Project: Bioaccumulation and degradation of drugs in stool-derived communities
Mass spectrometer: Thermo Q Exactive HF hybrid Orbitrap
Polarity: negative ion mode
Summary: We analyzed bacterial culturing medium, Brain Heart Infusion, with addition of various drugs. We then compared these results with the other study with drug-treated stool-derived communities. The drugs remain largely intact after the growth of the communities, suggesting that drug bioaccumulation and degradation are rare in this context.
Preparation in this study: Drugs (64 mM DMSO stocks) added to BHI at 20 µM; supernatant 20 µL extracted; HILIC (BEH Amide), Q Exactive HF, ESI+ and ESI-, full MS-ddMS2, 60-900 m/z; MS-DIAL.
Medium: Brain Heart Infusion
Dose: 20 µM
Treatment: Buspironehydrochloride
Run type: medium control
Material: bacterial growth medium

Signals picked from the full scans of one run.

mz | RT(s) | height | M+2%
114.055 | 41 | 9.3e5 | -
290.869 | 41 | 7.2e5 | -
102.985 | 41 | 6.0e5 | -
320.110 | 41 | 4.1e5 | -
366.152 | 41 | 3.6e5 | -
292.896 | 41 | 2.8e5 | -
245.895 | 41 | 2.8e5 | -
162.939 | 41 | 2.6e5 | -
213.916 | 41 | 2.5e5 | -
121.076 | 41 | 2.2e5 | -
308.966 | 41 | 1.9e5 | -
368.147 | 41 | 1.7e5 | -
364.173 | 41 | 1.6e5 | -
249.922 | 41 | 1.5e5 | -
259.816 | 41 | 1.3e5 | -
129.975 | 41 | 1.3e5 | -
248.922 | 42 | 1.1e6 | -
264.088 | 42 | 5.2e5 | -
186.897 | 42 | 3.4e5 | -
170.884 | 42 | 3.2e5 | -
103.919 | 42 | 2.6e5 | -
255.822 | 42 | 2.5e5 | -
240.902 | 42 | 2.5e5 | -
325.141 | 42 | 2.2e5 | -
184.007 | 42 | 2.1e5 | -
293.097 | 42 | 1.5e5 | -
124.890 | 42 | 1.4e5 | -
60.474 | 42 | 1.4e5 | -
149.912 | 42 | 1.4e5 | -
112.971 | 42 | 1.4e5 | -
60.475 | 42 | 1.3e5 | -
140.017 | 42 | 1.3e5 | -
265.912 | 42 | 1.2e5 | -
239.904 | 42 | 1.0e6 | -
195.953 | 42 | 2.4e5 | -
364.136 | 42 | 1.3e5 | -
197.808 | 42 | 1.3e5 | -
239.067 | 42 | 1.1e6 | -
149.027 | 42 | 9.9e5 | -
190.050 | 42 | 5.5e5 | -
